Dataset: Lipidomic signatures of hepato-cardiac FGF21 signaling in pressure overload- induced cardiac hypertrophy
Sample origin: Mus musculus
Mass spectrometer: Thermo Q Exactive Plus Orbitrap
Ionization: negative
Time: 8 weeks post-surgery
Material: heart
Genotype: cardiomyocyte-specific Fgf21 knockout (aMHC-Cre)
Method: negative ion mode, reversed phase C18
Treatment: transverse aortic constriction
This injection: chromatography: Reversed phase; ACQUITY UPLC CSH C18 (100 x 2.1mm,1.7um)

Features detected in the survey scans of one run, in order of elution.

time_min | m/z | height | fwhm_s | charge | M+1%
3.87 | 867.5191 | 3.6e5 | 4 | 1 | 58
3.87 | 843.5191 | 2.9e5 | 5 | 1 | 53
3.87 | 782.4776 | 1.7e5 | 6 | 1 | 51
3.87 | 854.4988 | 1.3e5 | 7 | 1 | 56
3.90 | 819.5193 | 4.1e5 | 4 | 1 | 44
3.90 | 304.8660 | 1.4e5 | 112 | - | -
3.92 | 905.5202 | 6.7e4 | 6 | 1 | 63
3.93 | 346.1776 | 1.1e5 | 4 | - | -
3.93 | 767.4875 | 9.4e4 | 5 | 1 | 57
3.93 | 564.3450 | 7.9e4 | 4 | - | -
3.94 | 880.5144 | 3.2e5 | 7 | - | -
3.96 | 764.4665 | 7.3e4 | 3 | - | -
3.97 | 179.8591 | 1.1e5 | 176 | - | -
3.97 | 176.8583 | 7.5e4 | 11 | - | -
4.01 | 846.5299 | 3.2e5 | 6 | 1 | 55
4.03 | 338.8580 | 2.4e5 | 113 | 1 | 16
4.03 | 218.8773 | 1.6e5 | 18 | - | -
4.03 | 302.8653 | 1.0e5 | 96 | - | -
4.05 | 333.8566 | 4.1e5 | 123 | - | -
4.05 | 204.8781 | 1.2e5 | 103 | - | -
4.05 | 209.8491 | 1.0e5 | 171 | - | -
4.05 | 210.8479 | 9.7e4 | 20 | - | -
4.05 | 178.9767 | 7.1e4 | 28 | - | -
4.05 | 840.5407 | 7.1e4 | 6 | - | -
4.05 | 778.5039 | 6.4e4 | 8 | - | -
4.07 | 164.8943 | 3.6e5 | 51 | - | -
4.07 | 822.5303 | 1.5e5 | 9 | 1 | 47
4.07 | 831.5030 | 8.7e4 | 10 | - | -
4.07 | 843.5190 | 7.2e4 | 5 | - | -
4.08 | 161.8844 | 4.3e5 | 166 | - | -
4.08 | 184.8887 | 4.2e5 | 22 | - | -
4.10 | 180.8549 | 6.8e4 | 187 | - | -
4.11 | 218.8772 | 1.5e5 | 4 | - | -
4.11 | 830.4990 | 1.3e5 | 8 | - | -
4.12 | 894.5881 | 1.1e5 | 9 | 1 | 46
4.13 | 178.8577 | 1.7e5 | 33 | - | -
4.14 | 855.5036 | 1.6e5 | 5 | - | -
4.14 | 869.5348 | 1.4e5 | 6 | 1 | 73
4.14 | 212.9973 | 6.9e4 | 23 | - | -
4.14 | 230.9879 | 6.0e4 | 6 | - | -
4.16 | 241.8252 | 9.4e4 | 89 | - | -
4.16 | 242.8164 | 6.0e4 | 80 | - | -
4.17 | 793.5037 | 1.3e5 | 4 | 1 | 42
4.17 | 735.5302 | 6.6e4 | 4 | - | -
4.18 | 817.5038 | 2.0e5 | 6 | 1 | 49
4.19 | 856.5133 | 1.4e5 | 8 | - | -
4.20 | 376.8361 | 8.7e4 | 53 | - | -
4.21 | 795.5193 | 2.0e5 | 6 | 1 | 44
4.21 | 758.4774 | 9.1e4 | 6 | 1 | 49
4.21 | 209.8798 | 7.9e4 | 103 | - | -
4.23 | 821.5909 | 1.2e5 | 5 | 1 | 46
4.23 | 176.8583 | 9.5e4 | 19 | - | -
4.24 | 206.8783 | 7.2e4 | 117 | - | -
4.26 | 717.4719 | 1.2e5 | 5 | 1 | 38
4.26 | 298.8673 | 7.9e4 | 80 | - | -
4.27 | 248.8256 | 4.3e5 | 113 | - | -
4.27 | 334.8556 | 4.2e5 | 113 | - | -
4.27 | 161.8928 | 3.7e5 | 26 | - | -
4.27 | 772.5144 | 1.1e5 | 7 | - | -
4.31 | 218.8772 | 1.1e5 | 3 | - | -
4.31 | 201.8790 | 1.0e5 | 115 | - | -
4.31 | 182.8556 | 8.3e4 | 76 | - | -
4.32 | 178.8577 | 1.9e5 | 15 | - | -
4.32 | 761.5459 | 1.2e5 | 6 | - | -
4.33 | 806.5357 | 1.5e5 | 6 | 1 | 58
4.33 | 832.5147 | 7.7e4 | 8 | 1 | 56
4.33 | 303.8664 | 6.1e4 | 82 | - | -
4.35 | 247.8237 | 1.3e5 | 114 | - | -
4.35 | 804.5196 | 1.2e5 | 5 | 1 | 49
4.35 | 230.9874 | 6.1e4 | 8 | - | -
4.36 | 652.4567 | 3.5e5 | 6 | 1 | 40
4.36 | 218.8772 | 1.4e5 | 9 | - | -
4.38 | 210.8479 | 9.2e4 | 22 | - | -
4.42 | 215.8453 | 7.5e4 | 41 | - | -
4.43 | 330.8576 | 3.3e5 | 74 | - | -
4.43 | 212.9101 | 1.3e5 | 33 | - | -
4.43 | 933.4227 | 1.2e5 | 4 | 1 | 67
4.43 | 176.8582 | 7.8e4 | 10 | - | -
4.43 | 212.9972 | 7.7e4 | 15 | - | -
4.43 | 226.9943 | 7.5e4 | 17 | - | -
4.43 | 264.9908 | 7.0e4 | 59 | - | -
4.43 | 244.8290 | 6.5e4 | 18 | - | -
4.44 | 860.5456 | 9.8e4 | 9 | 1 | 44
4.44 | 938.5928 | 9.1e4 | 6 | - | -
4.44 | 183.8551 | 6.3e4 | 17 | - | -
4.45 | 762.5087 | 8.7e4 | 12 | 1 | 61
4.45 | 356.9993 | 6.9e4 | 27 | - | -
4.46 | 245.0040 | 6.6e4 | 24 | - | -
4.49 | 898.5616 | 2.7e5 | 6 | 1 | 50
4.50 | 339.0085 | 8.5e4 | 89 | - | -
4.51 | 834.5305 | 1.2e5 | 6 | 1 | 42
4.54 | 874.5617 | 1.7e5 | 6 | 1 | 50
4.54 | 176.8582 | 8.1e4 | 23 | - | -
4.55 | 795.5191 | 2.3e5 | 5 | 1 | 48
4.55 | 178.8577 | 1.5e5 | 12 | - | -
4.55 | 409.3118 | 1.3e5 | 5 | 1 | 35
4.56 | 745.5042 | 8.0e4 | 5 | - | -
4.58 | 176.9970 | 6.9e4 | 47 | - | -
4.59 | 743.4878 | 1.6e5 | 7 | 1 | 43
4.61 | 245.0040 | 6.4e4 | 22 | - | -
